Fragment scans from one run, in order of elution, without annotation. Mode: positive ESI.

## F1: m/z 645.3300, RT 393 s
<peaks>
118.097 [10.4]
141.916 [13.4]
292.201 [11.9]
296.155 [14.5]
348.806 [12.3]
413.135 [17.9]
413.251 [9.6]
545.908 [9.4]
572.846 [10.2]
595.418 [9.6]
627.327 [11.3]
637.903 [13.0]
637.968 [14.0]
645.332 [100.0]
</peaks>

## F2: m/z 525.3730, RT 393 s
<peaks>
114.094 [100.0]
215.057 [23.0]
223.074 [11.2]
227.173 [12.6]
245.189 [12.0]
245.205 [13.0]
303.740 [20.2]
305.254 [14.4]
333.169 [13.0]
342.131 [12.2]
368.786 [18.5]
378.308 [13.5]
397.306 [26.2]
525.375 [11.2]
</peaks>

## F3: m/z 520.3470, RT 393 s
<peaks>
207.069 [54.3]
212.092 [31.4]
222.113 [34.0]
265.105 [100.0]
265.121 [38.7]
266.115 [28.8]
307.134 [35.3]
312.083 [32.7]
338.320 [49.7]
340.288 [33.3]
362.261 [41.2]
411.326 [86.9]
468.802 [30.1]
510.919 [45.1]
</peaks>

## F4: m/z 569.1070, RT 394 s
<peaks>
149.024 [6.4]
171.006 [3.8]
207.066 [25.6]
229.047 [100.0]
230.052 [4.1]
395.068 [4.1]
395.086 [3.4]
403.100 [5.4]
453.116 [23.2]
454.107 [2.4]
454.124 [2.3]
551.118 [2.9]
</peaks>

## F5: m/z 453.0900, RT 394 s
<peaks>
149.024 [56.4]
150.031 [5.3]
171.008 [17.7]
189.057 [2.7]
207.066 [89.1]
208.071 [10.5]
229.048 [100.0]
230.049 [5.0]
230.063 [3.0]
265.109 [33.4]
266.111 [2.7]
267.229 [3.1]
305.097 [8.7]
305.111 [2.5]
</peaks>

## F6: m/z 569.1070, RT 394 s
<peaks>
149.022 [6.7]
171.006 [5.3]
207.066 [20.8]
229.048 [100.0]
230.051 [6.5]
363.071 [2.1]
395.076 [7.5]
403.093 [2.7]
403.109 [3.4]
453.115 [26.9]
454.122 [6.0]
479.132 [2.3]
</peaks>

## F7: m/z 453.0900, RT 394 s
<peaks>
149.023 [64.7]
150.027 [4.0]
171.007 [10.2]
171.014 [3.8]
185.064 [3.0]
189.053 [3.1]
207.066 [100.0]
208.068 [13.0]
229.046 [93.7]
230.054 [12.1]
265.107 [65.1]
266.111 [7.5]
305.101 [23.1]
306.104 [5.3]
</peaks>

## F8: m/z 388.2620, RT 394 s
<peaks>
114.089 [65.1]
114.095 [100.0]
138.131 [15.8]
154.126 [12.7]
194.155 [10.2]
196.167 [12.5]
202.122 [10.7]
207.063 [18.0]
207.072 [10.2]
209.169 [27.5]
273.238 [10.2]
289.168 [13.5]
347.166 [10.2]
384.288 [10.9]
</peaks>

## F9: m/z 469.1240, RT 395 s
<peaks>
114.092 [100.0]
114.099 [38.0]
184.134 [16.3]
187.001 [57.2]
196.175 [27.5]
210.157 [20.8]
228.158 [21.3]
265.103 [32.0]
265.113 [23.2]
266.213 [23.5]
327.256 [15.9]
333.252 [16.1]
358.217 [32.6]
397.298 [16.4]
</peaks>

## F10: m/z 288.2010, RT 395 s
<peaks>
119.085 [2.7]
129.070 [3.7]
131.068 [4.6]
131.079 [6.3]
146.097 [100.0]
146.104 [25.8]
147.080 [12.1]
147.089 [6.8]
147.099 [3.6]
160.098 [2.7]
161.133 [2.8]
188.154 [2.7]
189.145 [2.7]
270.225 [3.0]
</peaks>

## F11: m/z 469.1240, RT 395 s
<peaks>
100.108 [11.3]
114.090 [100.0]
114.099 [31.7]
166.125 [15.9]
186.992 [11.7]
187.003 [52.1]
210.148 [10.8]
228.157 [11.9]
265.105 [22.4]
265.115 [29.5]
265.224 [18.2]
283.241 [12.3]
397.315 [19.0]
451.107 [18.4]
</peaks>

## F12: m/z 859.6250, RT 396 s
<peaks>
177.090 [1.2]
336.232 [0.9]
439.324 [1.1]
461.150 [2.2]
621.350 [1.0]
636.244 [1.0]
653.229 [1.6]
687.652 [1.2]
705.698 [1.5]
731.497 [1.3]
797.192 [2.4]
841.244 [1.0]
841.310 [1.0]
859.624 [100.0]
</peaks>

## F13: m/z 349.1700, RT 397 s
<peaks>
80.062 [44.4]
114.092 [45.1]
148.105 [31.0]
149.025 [32.4]
165.023 [37.3]
177.129 [31.7]
204.989 [42.4]
216.145 [35.9]
249.202 [29.6]
259.109 [29.6]
265.234 [69.7]
267.133 [47.9]
290.154 [57.8]
349.173 [100.0]
</peaks>

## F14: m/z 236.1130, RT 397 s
<peaks>
108.080 [2.4]
143.092 [3.2]
148.119 [2.9]
163.040 [2.9]
191.080 [2.7]
206.094 [7.6]
206.109 [2.9]
220.113 [15.8]
221.123 [100.0]
222.125 [11.2]
</peaks>

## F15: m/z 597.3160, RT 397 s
<peaks>
266.210 [41.6]
283.240 [31.8]
284.224 [39.2]
396.322 [26.9]
397.305 [100.0]
438.246 [35.1]
498.272 [58.5]
498.293 [25.0]
499.279 [28.9]
518.390 [43.1]
537.311 [41.1]
537.329 [25.9]
580.240 [25.3]
580.432 [59.1]
</peaks>

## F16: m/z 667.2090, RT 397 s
<peaks>
100.115 [58.5]
133.087 [68.5]
177.113 [45.0]
200.204 [39.8]
229.049 [69.8]
420.933 [100.0]
420.952 [54.0]
461.150 [52.5]
503.005 [33.8]
581.814 [80.3]
587.778 [59.3]
645.974 [47.3]
650.288 [47.3]
659.015 [34.5]
</peaks>

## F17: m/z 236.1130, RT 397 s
<peaks>
121.073 [3.5]
136.039 [3.5]
136.078 [2.8]
165.070 [3.4]
175.083 [2.9]
177.152 [2.9]
190.083 [3.3]
191.073 [3.4]
205.092 [4.8]
206.096 [3.7]
211.143 [3.4]
220.113 [15.5]
221.121 [100.0]
222.126 [3.0]
</peaks>

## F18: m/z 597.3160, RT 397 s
<peaks>
266.212 [16.9]
281.197 [8.0]
284.229 [8.1]
378.319 [7.6]
379.296 [6.5]
396.313 [7.0]
396.330 [13.0]
397.307 [100.0]
416.906 [11.3]
467.352 [7.3]
498.259 [6.4]
498.275 [23.2]
537.318 [9.0]
580.434 [39.1]
</peaks>

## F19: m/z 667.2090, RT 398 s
<peaks>
121.060 [9.1]
133.085 [19.7]
177.118 [10.5]
207.065 [10.7]
230.048 [7.0]
390.246 [10.5]
402.924 [11.5]
414.215 [8.1]
420.939 [70.0]
474.386 [10.4]
507.888 [8.4]
645.492 [6.8]
649.883 [7.7]
667.219 [100.0]
</peaks>

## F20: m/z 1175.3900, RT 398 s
<peaks>
407.108 [100.0]
791.225 [34.4]
791.251 [23.6]
796.211 [32.0]
796.711 [36.8]
985.278 [30.7]
985.788 [36.7]
</peaks>

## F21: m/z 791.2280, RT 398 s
<peaks>
407.111 [100.0]
408.114 [12.2]
791.233 [42.4]
</peaks>

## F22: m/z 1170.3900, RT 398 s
<peaks>
407.109 [10.0]
791.232 [100.0]
791.733 [38.7]
792.235 [40.5]
792.734 [5.3]
980.286 [10.1]
980.785 [20.9]
981.290 [23.2]
981.782 [9.3]
981.811 [2.6]
982.284 [4.1]
</peaks>

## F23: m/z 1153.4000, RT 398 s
<peaks>
407.109 [2.3]
791.232 [100.0]
792.236 [34.3]
793.233 [2.8]
</peaks>

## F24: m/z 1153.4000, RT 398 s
<peaks>
407.111 [3.6]
791.233 [100.0]
792.235 [31.3]
793.239 [2.8]
</peaks>

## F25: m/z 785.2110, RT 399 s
<peaks>
407.109 [1.4]
423.086 [3.9]
424.085 [0.8]
456.902 [1.4]
538.980 [3.2]
539.005 [0.9]
603.049 [0.8]
621.056 [8.1]
621.080 [2.4]
622.070 [1.8]
703.135 [29.8]
704.131 [5.2]
704.158 [2.9]
785.216 [100.0]
</peaks>

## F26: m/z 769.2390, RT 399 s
<peaks>
407.111 [100.0]
408.114 [10.5]
605.085 [7.6]
687.159 [9.8]
688.165 [4.0]
769.237 [16.2]
</peaks>

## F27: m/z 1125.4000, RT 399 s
<peaks>
434.923 [7.4]
517.000 [16.9]
599.077 [49.1]
600.080 [7.8]
681.156 [100.0]
682.159 [18.6]
763.235 [50.5]
764.218 [3.7]
764.243 [12.2]
765.247 [2.9]
</peaks>

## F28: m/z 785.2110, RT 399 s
<peaks>
423.081 [2.8]
423.105 [1.2]
456.903 [0.8]
495.005 [0.7]
538.984 [2.2]
621.060 [12.6]
622.064 [1.8]
703.138 [33.5]
704.140 [7.0]
705.139 [1.7]
785.216 [100.0]
</peaks>

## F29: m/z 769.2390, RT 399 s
<peaks>
407.110 [100.0]
408.116 [10.7]
605.085 [4.0]
606.093 [2.2]
687.161 [12.0]
688.156 [2.7]
769.238 [13.8]
</peaks>

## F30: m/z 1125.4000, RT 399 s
<peaks>
434.923 [8.6]
517.000 [20.0]
599.077 [59.5]
600.083 [7.6]
681.154 [100.0]
682.159 [23.0]
683.155 [2.1]
763.237 [47.3]
764.237 [16.6]
765.242 [2.4]
</peaks>

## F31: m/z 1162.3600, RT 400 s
<peaks>
380.176 [14.7]
407.108 [14.3]
636.022 [23.9]
718.103 [100.0]
719.106 [30.6]
785.213 [12.4]
791.229 [38.0]
791.736 [43.0]
792.231 [18.0]
972.793 [18.4]
973.299 [15.6]
973.798 [13.4]
1080.250 [18.6]
1081.245 [9.8]
</peaks>

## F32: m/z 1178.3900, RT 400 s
<peaks>
407.107 [9.6]
423.088 [22.9]
799.219 [100.0]
799.720 [58.2]
800.220 [44.9]
800.714 [10.0]
801.189 [13.7]
803.187 [34.6]
988.754 [15.2]
988.792 [28.4]
989.270 [63.4]
989.776 [36.1]
990.274 [19.6]
1175.351 [23.1]
</peaks>

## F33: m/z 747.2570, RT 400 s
<peaks>
202.963 [7.8]
220.973 [100.0]
221.978 [4.2]
229.146 [2.7]
285.040 [2.5]
303.051 [80.5]
304.059 [4.8]
385.131 [53.5]
386.134 [2.4]
407.120 [2.8]
418.944 [42.1]
419.950 [4.4]
501.020 [6.6]
503.027 [4.2]
</peaks>

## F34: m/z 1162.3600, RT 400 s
<peaks>
407.111 [19.9]
636.026 [33.1]
718.102 [100.0]
719.107 [23.7]
769.234 [11.5]
783.251 [12.5]
785.213 [12.3]
791.232 [40.9]
791.733 [41.0]
792.229 [28.1]
972.800 [27.8]
973.809 [15.7]
1080.252 [20.1]
1081.253 [12.3]
</peaks>

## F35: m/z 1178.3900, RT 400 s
<peaks>
407.113 [26.5]
423.088 [33.8]
799.216 [93.8]
799.719 [81.8]
800.219 [72.2]
801.197 [16.7]
803.188 [37.5]
988.269 [22.3]
988.770 [57.4]
989.274 [100.0]
989.784 [63.3]
990.263 [22.4]
990.305 [14.2]
1175.374 [48.9]
</peaks>

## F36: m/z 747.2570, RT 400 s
<peaks>
202.966 [6.9]
220.973 [100.0]
221.973 [3.3]
303.052 [86.7]
304.069 [5.3]
385.131 [51.8]
386.135 [6.1]
418.938 [28.1]
418.955 [9.0]
419.937 [5.2]
419.960 [7.2]
420.931 [3.9]
501.024 [9.7]
503.007 [3.5]
</peaks>

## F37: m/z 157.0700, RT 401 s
<peaks>
105.072 [2.5]
115.050 [5.9]
115.056 [23.0]
115.066 [4.0]
127.054 [2.5]
128.063 [4.1]
141.070 [100.0]
142.077 [75.5]
143.084 [4.4]
153.075 [2.2]
</peaks>

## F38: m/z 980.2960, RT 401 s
<peaks>
407.112 [100.0]
408.111 [14.0]
409.107 [2.2]
423.082 [2.0]
595.253 [3.1]
689.162 [2.1]
785.217 [5.9]
791.218 [5.3]
791.243 [7.3]
791.733 [2.9]
791.760 [2.9]
792.229 [7.5]
792.267 [2.2]
980.284 [10.6]
</peaks>

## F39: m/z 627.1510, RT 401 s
<peaks>
149.027 [9.3]
207.066 [21.1]
229.047 [100.0]
230.050 [12.0]
231.146 [2.7]
265.109 [14.9]
273.101 [2.8]
329.183 [4.3]
375.103 [3.4]
413.122 [55.9]
421.130 [2.8]
454.218 [3.2]
461.149 [5.6]
479.162 [6.2]
</peaks>

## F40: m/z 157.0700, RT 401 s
<peaks>
115.050 [5.8]
115.059 [12.8]
116.060 [3.1]
127.058 [3.2]
128.065 [7.1]
129.069 [3.4]
141.069 [100.0]
142.077 [49.4]
142.085 [11.1]
</peaks>

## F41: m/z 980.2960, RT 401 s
<peaks>
407.111 [100.0]
408.117 [8.9]
409.115 [5.7]
423.079 [3.8]
423.099 [2.5]
786.222 [2.7]
791.240 [12.0]
791.431 [2.6]
791.731 [5.0]
792.233 [4.6]
792.263 [3.4]
</peaks>

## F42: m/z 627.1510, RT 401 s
<peaks>
114.097 [3.4]
149.026 [17.3]
171.009 [10.2]
206.089 [4.0]
207.066 [19.6]
229.048 [100.0]
230.049 [3.6]
265.110 [51.8]
355.077 [5.1]
375.316 [7.1]
413.124 [58.9]
414.140 [3.9]
458.494 [4.2]
546.167 [6.3]
</peaks>

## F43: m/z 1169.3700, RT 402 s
<peaks>
385.130 [5.3]
407.108 [6.6]
781.235 [3.0]
789.724 [3.1]
790.224 [3.6]
791.232 [100.0]
791.734 [28.3]
792.234 [6.1]
807.213 [5.2]
972.301 [4.1]
980.282 [33.7]
980.786 [38.9]
981.284 [15.9]
981.778 [3.6]
</peaks>

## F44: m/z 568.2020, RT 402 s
<peaks>
113.068 [5.9]
149.024 [8.8]
207.066 [37.6]
229.049 [100.0]
247.098 [5.3]
330.137 [6.4]
359.157 [18.1]
395.076 [14.4]
413.126 [37.5]
435.093 [7.7]
435.116 [11.7]
453.114 [22.6]
523.123 [5.6]
546.874 [5.4]
</peaks>

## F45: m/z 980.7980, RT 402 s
<peaks>
350.927 [4.3]
407.111 [100.0]
407.277 [6.0]
408.119 [43.7]
409.108 [11.9]
423.091 [12.0]
556.964 [5.5]
562.975 [3.9]
786.959 [3.9]
791.220 [8.0]
791.252 [11.4]
860.993 [6.3]
889.572 [5.1]
980.796 [9.2]
</peaks>

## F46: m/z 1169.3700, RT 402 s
<peaks>
385.133 [5.0]
407.108 [5.9]
781.250 [3.6]
781.742 [2.3]
790.740 [2.1]
791.232 [100.0]
791.730 [28.2]
792.234 [12.3]
807.232 [2.5]
972.304 [4.0]
980.285 [44.1]
980.787 [35.8]
981.283 [20.8]
981.787 [3.8]
</peaks>

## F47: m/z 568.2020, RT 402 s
<peaks>
171.006 [3.4]
207.064 [13.9]
207.075 [7.9]
229.048 [100.0]
232.072 [3.7]
330.153 [3.7]
355.080 [3.7]
359.161 [3.4]
395.078 [5.8]
413.126 [24.7]
435.104 [15.9]
453.115 [14.7]
489.223 [4.0]
523.131 [6.3]
</peaks>

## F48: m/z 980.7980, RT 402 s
<peaks>
407.111 [100.0]
408.113 [12.2]
423.093 [6.5]
683.286 [6.1]
693.355 [3.6]
785.225 [8.9]
786.222 [4.7]
790.722 [4.4]
791.236 [14.6]
792.214 [4.2]
951.234 [5.9]
963.258 [3.5]
967.513 [4.2]
980.792 [14.0]
</peaks>

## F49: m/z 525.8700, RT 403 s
<peaks>
100.111 [36.6]
114.092 [87.8]
196.178 [42.9]
209.169 [46.0]
265.230 [48.5]
266.214 [42.7]
268.209 [38.2]
276.728 [34.0]
283.245 [34.0]
324.759 [100.0]
325.254 [31.0]
352.788 [30.3]
397.302 [39.0]
398.313 [34.7]
</peaks>

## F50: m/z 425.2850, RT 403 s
<peaks>
100.113 [6.1]
114.092 [30.5]
117.091 [4.4]
196.164 [5.0]
196.172 [7.9]
202.963 [58.9]
220.183 [5.2]
220.974 [100.0]
247.060 [4.7]
265.239 [5.1]
266.214 [4.1]
282.258 [3.8]
312.752 [4.9]
386.160 [4.9]
</peaks>

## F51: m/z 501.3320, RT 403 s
<peaks>
72.083 [17.0]
319.019 [14.8]
320.257 [100.0]
320.268 [44.1]
321.260 [12.8]
331.117 [29.9]
338.271 [60.1]
366.260 [21.3]
366.277 [20.5]
391.332 [26.2]
401.093 [9.0]
403.100 [46.1]
437.338 [77.4]
438.347 [16.1]
</peaks>

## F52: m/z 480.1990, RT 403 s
<peaks>
114.093 [11.8]
149.022 [25.5]
149.033 [16.4]
170.118 [10.5]
180.107 [15.4]
207.059 [22.7]
207.068 [80.5]
256.148 [12.2]
256.158 [19.9]
265.102 [37.7]
265.111 [100.0]
266.105 [9.6]
266.116 [18.8]
379.779 [11.9]
</peaks>

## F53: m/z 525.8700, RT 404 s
<peaks>
114.094 [100.0]
196.174 [15.6]
265.234 [20.6]
266.212 [31.8]
268.211 [26.5]
296.241 [24.5]
296.257 [16.9]
296.748 [27.8]
324.752 [27.6]
333.271 [26.0]
352.789 [15.9]
397.309 [36.0]
403.099 [15.7]
425.324 [33.7]
</peaks>

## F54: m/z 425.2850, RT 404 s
<peaks>
59.050 [14.4]
69.073 [11.9]
114.092 [48.4]
117.097 [11.2]
138.135 [6.9]
155.128 [8.9]
196.174 [8.3]
202.963 [64.9]
220.186 [6.6]
220.974 [100.0]
228.167 [11.0]
279.220 [8.2]
303.050 [7.2]
326.285 [7.3]
</peaks>

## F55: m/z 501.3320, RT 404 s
<peaks>
114.089 [7.5]
118.088 [11.7]
320.258 [100.0]
320.270 [33.4]
321.262 [22.5]
331.118 [26.7]
338.268 [64.1]
366.267 [42.0]
391.334 [33.5]
403.104 [41.7]
419.329 [11.0]
437.338 [68.4]
438.344 [19.4]
465.346 [7.8]
</peaks>

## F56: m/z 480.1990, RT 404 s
<peaks>
149.028 [12.8]
157.053 [10.5]
170.118 [13.6]
189.054 [12.1]
207.063 [50.9]
207.073 [28.2]
247.104 [13.8]
256.154 [13.7]
265.109 [100.0]
266.108 [9.8]
363.121 [9.9]
380.269 [9.0]
459.360 [18.6]
462.201 [9.6]
</peaks>

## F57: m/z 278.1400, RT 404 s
<peaks>
77.041 [2.1]
150.092 [97.0]
151.095 [6.9]
151.102 [2.7]
173.049 [3.1]
173.059 [2.0]
178.087 [10.1]
178.098 [2.6]
198.107 [2.6]
201.047 [100.0]
232.169 [5.7]
260.158 [3.7]
260.171 [8.9]
</peaks>

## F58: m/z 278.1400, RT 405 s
<peaks>
91.055 [2.6]
107.087 [2.3]
136.074 [4.6]
150.092 [88.0]
151.096 [5.4]
173.053 [5.7]
178.088 [8.0]
201.047 [100.0]
218.159 [2.7]
232.172 [10.6]
233.168 [2.1]
260.169 [8.0]
</peaks>

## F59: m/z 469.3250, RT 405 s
<peaks>
114.096 [100.0]
149.025 [75.5]
155.130 [77.4]
166.126 [73.4]
189.055 [64.8]
210.155 [54.7]
265.234 [70.5]
268.210 [73.8]
268.221 [89.5]
304.763 [62.6]
326.283 [65.5]
333.278 [60.5]
411.160 [60.2]
435.345 [56.7]
</peaks>

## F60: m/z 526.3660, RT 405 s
<peaks>
166.129 [55.6]
210.149 [72.6]
230.059 [100.0]
247.081 [57.8]
248.076 [51.9]
265.104 [76.9]
266.205 [65.6]
301.125 [58.5]
327.285 [71.1]
397.301 [82.3]
439.370 [58.5]
449.306 [49.3]
468.265 [79.3]
493.394 [52.6]
</peaks>

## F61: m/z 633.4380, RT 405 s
<peaks>
73.034 [45.7]
175.086 [58.5]
241.155 [54.3]
351.165 [46.8]
369.226 [100.0]
418.181 [83.0]
426.305 [58.5]
430.231 [45.7]
437.204 [48.9]
469.537 [59.6]
471.235 [47.9]
477.085 [50.0]
590.373 [47.4]
602.784 [47.9]
</peaks>

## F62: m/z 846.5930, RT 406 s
<peaks>
255.068 [2.3]
265.109 [1.9]
433.039 [2.0]
455.202 [2.5]
487.255 [2.9]
548.193 [2.1]
583.279 [4.2]
596.329 [2.1]
718.531 [2.4]
736.392 [1.8]
788.380 [1.9]
793.071 [2.8]
823.852 [1.8]
846.594 [100.0]
</peaks>

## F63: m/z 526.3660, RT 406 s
<peaks>
166.129 [43.4]
247.059 [49.3]
265.108 [100.0]
266.213 [71.3]
287.174 [55.9]
301.107 [52.3]
309.258 [45.3]
324.754 [67.2]
352.794 [74.3]
397.307 [40.0]
417.162 [40.4]
425.325 [61.8]
509.282 [63.6]
509.312 [71.9]
</peaks>

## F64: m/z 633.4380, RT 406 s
<peaks>
149.027 [82.6]
207.066 [66.7]
287.187 [82.6]
299.105 [73.4]
332.232 [100.0]
337.223 [81.2]
369.185 [78.1]
375.199 [85.5]
384.230 [87.0]
407.120 [81.2]
427.667 [84.1]
479.149 [71.5]
560.693 [73.9]
598.646 [88.4]
</peaks>

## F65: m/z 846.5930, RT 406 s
<peaks>
120.083 [6.7]
407.110 [7.7]
481.128 [9.6]
511.156 [7.3]
553.213 [7.3]
564.181 [11.0]
581.314 [10.8]
598.760 [7.1]
602.568 [8.0]
605.254 [14.5]
631.326 [6.5]
699.316 [9.4]
798.385 [19.0]
846.597 [100.0]
</peaks>

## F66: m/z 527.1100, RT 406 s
<peaks>
149.025 [20.1]
173.134 [4.7]
196.138 [4.5]
207.069 [33.6]
246.123 [4.9]
247.032 [5.6]
265.108 [100.0]
266.107 [7.4]
306.251 [4.4]
306.277 [5.8]
309.246 [5.9]
333.143 [4.8]
373.296 [6.2]
437.232 [4.3]
</peaks>

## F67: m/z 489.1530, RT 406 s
<peaks>
114.091 [2.9]
149.025 [100.0]
150.028 [4.3]
207.061 [27.9]
207.069 [52.5]
208.067 [9.2]
265.107 [52.9]
266.114 [5.3]
281.869 [3.2]
345.164 [3.8]
363.152 [3.1]
408.192 [6.5]
415.826 [3.2]
461.138 [3.4]
</peaks>

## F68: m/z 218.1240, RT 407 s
<peaks>
91.053 [100.0]
91.058 [28.7]
92.056 [6.7]
107.086 [4.7]
118.930 [13.7]
144.086 [4.7]
154.092 [5.9]
161.093 [6.2]
162.092 [8.2]
163.113 [4.9]
174.102 [4.8]
200.158 [4.5]
201.056 [10.9]
203.087 [5.2]
</peaks>

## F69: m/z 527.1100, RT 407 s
<peaks>
149.022 [18.8]
149.029 [15.9]
207.063 [9.7]
207.073 [11.0]
210.157 [5.0]
215.047 [4.6]
224.129 [6.4]
250.068 [7.4]
265.109 [100.0]
266.099 [5.9]
266.111 [5.6]
305.099 [6.8]
412.284 [7.0]
413.316 [6.0]
</peaks>

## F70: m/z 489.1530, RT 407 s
<peaks>
114.092 [3.8]
121.029 [3.7]
121.037 [3.0]
149.023 [100.0]
149.031 [31.6]
150.027 [3.9]
183.088 [4.4]
189.057 [3.2]
207.066 [68.0]
208.072 [8.7]
265.109 [60.5]
265.119 [17.5]
266.110 [8.8]
266.120 [8.3]
</peaks>

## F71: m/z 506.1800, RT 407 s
<peaks>
149.023 [49.7]
207.065 [49.7]
208.070 [2.7]
265.107 [100.0]
266.110 [9.0]
</peaks>

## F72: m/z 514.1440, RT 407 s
<peaks>
149.022 [25.3]
150.033 [14.8]
161.060 [11.6]
190.108 [12.5]
207.067 [29.5]
208.077 [14.5]
209.070 [24.8]
265.107 [57.0]
265.119 [12.4]
266.112 [58.6]
267.115 [100.0]
268.110 [27.2]
268.122 [28.8]
268.133 [11.4]
</peaks>

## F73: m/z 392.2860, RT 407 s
<peaks>
100.111 [6.6]
114.093 [12.9]
155.120 [4.4]
196.168 [5.1]
198.151 [3.6]
209.171 [3.9]
292.230 [81.1]
293.236 [9.4]
301.123 [6.4]
309.203 [3.6]
310.239 [100.0]
311.238 [13.0]
314.283 [3.5]
343.310 [3.7]
</peaks>

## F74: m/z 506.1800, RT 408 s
<peaks>
149.024 [53.0]
150.028 [2.5]
207.066 [49.3]
208.068 [3.3]
265.108 [100.0]
266.112 [11.8]
</peaks>

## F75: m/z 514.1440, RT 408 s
<peaks>
149.023 [88.7]
150.027 [24.9]
207.062 [23.1]
207.075 [26.3]
208.083 [29.3]
209.073 [25.8]
251.079 [27.3]
265.111 [74.9]
266.109 [88.3]
266.122 [41.8]
267.115 [100.0]
268.104 [23.1]
268.117 [87.3]
289.105 [40.1]
</peaks>

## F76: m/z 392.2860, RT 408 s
<peaks>
81.077 [6.7]
83.091 [8.1]
100.111 [5.9]
114.089 [19.9]
114.098 [6.6]
230.224 [7.2]
276.734 [6.2]
292.216 [13.1]
292.228 [61.0]
293.227 [9.5]
293.241 [6.0]
310.241 [100.0]
311.075 [9.8]
311.245 [7.9]
</peaks>

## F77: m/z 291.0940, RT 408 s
<peaks>
77.038 [8.7]
105.035 [100.0]
106.039 [5.6]
111.042 [4.5]
111.077 [5.3]
115.052 [6.2]
161.098 [6.3]
161.136 [6.2]
173.054 [5.3]
173.064 [7.2]
174.067 [5.0]
185.094 [10.6]
220.959 [6.0]
231.100 [5.0]
</peaks>

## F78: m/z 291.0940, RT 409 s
<peaks>
95.089 [8.1]
105.034 [100.0]
106.039 [9.3]
119.089 [5.8]
121.034 [8.4]
128.068 [4.6]
147.120 [5.9]
149.021 [5.7]
162.104 [6.8]
173.064 [31.2]
176.969 [4.6]
181.105 [4.4]
185.099 [10.0]
249.150 [5.7]
</peaks>

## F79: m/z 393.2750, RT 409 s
<peaks>
100.114 [58.4]
114.090 [100.0]
190.169 [27.2]
195.187 [31.6]
210.155 [26.3]
213.198 [21.0]
213.210 [30.0]
227.180 [51.7]
268.160 [30.8]
295.288 [23.2]
326.278 [26.9]
353.233 [32.5]
379.302 [26.8]
384.128 [25.4]
</peaks>

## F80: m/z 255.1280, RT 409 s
<peaks>
107.089 [26.4]
109.100 [100.0]
109.106 [62.6]
111.081 [43.1]
119.088 [28.1]
135.082 [37.8]
137.096 [47.1]
139.077 [46.5]
149.134 [61.7]
151.154 [35.7]
167.144 [50.6]
226.162 [36.9]
227.166 [27.4]
240.180 [26.8]
</peaks>

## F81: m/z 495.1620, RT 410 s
<peaks>
149.023 [24.9]
149.034 [13.4]
207.066 [56.7]
231.082 [7.9]
265.107 [100.0]
266.103 [7.5]
266.114 [8.7]
271.125 [7.6]
289.126 [8.9]
294.277 [19.1]
312.280 [6.6]
343.743 [7.5]
369.085 [8.7]
437.137 [12.3]
</peaks>

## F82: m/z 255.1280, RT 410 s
<peaks>
93.991 [43.2]
95.087 [60.9]
109.104 [100.0]
123.118 [47.5]
125.098 [41.2]
135.080 [54.5]
137.094 [38.9]
139.076 [38.0]
149.129 [40.6]
149.137 [45.8]
172.124 [54.5]
212.144 [44.7]
227.162 [51.2]
240.182 [41.5]
</peaks>

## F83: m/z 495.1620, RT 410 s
<peaks>
114.102 [6.5]
149.023 [46.1]
189.054 [10.9]
207.069 [75.3]
208.071 [10.5]
227.915 [5.9]
231.089 [10.4]
231.100 [7.0]
265.107 [100.0]
266.116 [12.3]
271.125 [10.2]
289.121 [12.4]
311.280 [7.5]
433.435 [5.9]
</peaks>

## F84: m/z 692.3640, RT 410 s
<peaks>
137.098 [5.7]
189.056 [7.1]
240.078 [7.1]
250.203 [5.3]
407.183 [7.8]
469.168 [7.1]
492.170 [10.7]
535.124 [7.9]
572.185 [5.3]
638.695 [6.0]
651.255 [6.2]
653.484 [10.5]
674.390 [11.5]
692.367 [100.0]
</peaks>

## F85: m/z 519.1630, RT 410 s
<peaks>
149.022 [53.5]
149.033 [24.2]
157.086 [42.6]
207.068 [89.6]
215.094 [20.9]
228.167 [21.7]
265.108 [72.3]
305.099 [100.0]
305.115 [56.6]
323.152 [43.3]
403.105 [22.4]
461.141 [24.6]
462.144 [20.2]
499.936 [25.6]
</peaks>

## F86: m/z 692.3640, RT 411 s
<peaks>
146.057 [32.2]
175.130 [29.8]
207.066 [32.2]
309.110 [30.6]
312.170 [32.2]
351.163 [100.0]
443.297 [51.3]
479.173 [76.9]
498.602 [36.4]
536.138 [33.9]
550.752 [69.5]
613.070 [31.4]
637.484 [31.4]
651.247 [28.9]
</peaks>

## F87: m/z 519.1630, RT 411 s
<peaks>
149.025 [28.8]
157.084 [15.3]
207.070 [36.4]
215.095 [15.1]
255.083 [26.1]
265.110 [72.8]
295.120 [14.5]
305.101 [100.0]
306.100 [17.1]
323.152 [34.4]
345.125 [12.8]
345.140 [37.8]
431.219 [13.7]
499.249 [12.9]
</peaks>

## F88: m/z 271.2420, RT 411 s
<peaks>
95.086 [5.9]
109.102 [4.8]
183.176 [8.8]
201.052 [2.8]
201.062 [2.3]
240.232 [100.0]
241.238 [12.1]
254.248 [7.0]
</peaks>

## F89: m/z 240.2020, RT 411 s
<peaks>
57.070 [28.8]
58.067 [21.5]
77.036 [21.1]
81.072 [44.4]
95.086 [100.0]
109.100 [72.8]
109.108 [25.2]
159.024 [78.8]
163.978 [40.1]
183.185 [25.4]
196.117 [27.5]
211.078 [19.8]
211.142 [28.0]
224.143 [20.7]
</peaks>

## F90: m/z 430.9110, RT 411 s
<peaks>
149.023 [100.0]
150.027 [4.5]
189.054 [11.3]
189.065 [2.6]
207.065 [93.8]
208.067 [5.3]
247.098 [2.3]
265.107 [22.3]
266.112 [4.0]
297.039 [39.9]
298.052 [2.7]
355.079 [10.1]
355.095 [6.7]
356.089 [2.9]
</peaks>

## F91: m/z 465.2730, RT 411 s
<peaks>
112.079 [5.6]
193.085 [3.0]
221.084 [3.0]
221.116 [4.2]
241.158 [4.2]
249.146 [3.2]
265.173 [4.0]
268.309 [5.4]
282.244 [100.0]
283.244 [10.5]
295.754 [3.5]
405.217 [3.2]
405.236 [3.9]
447.303 [3.5]
</peaks>

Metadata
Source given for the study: cover crops
Preparation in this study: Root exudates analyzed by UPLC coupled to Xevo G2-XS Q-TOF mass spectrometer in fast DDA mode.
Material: root exudate
Dataset: CoverCrop RootExudates LCMS/MS DDA
MassIVE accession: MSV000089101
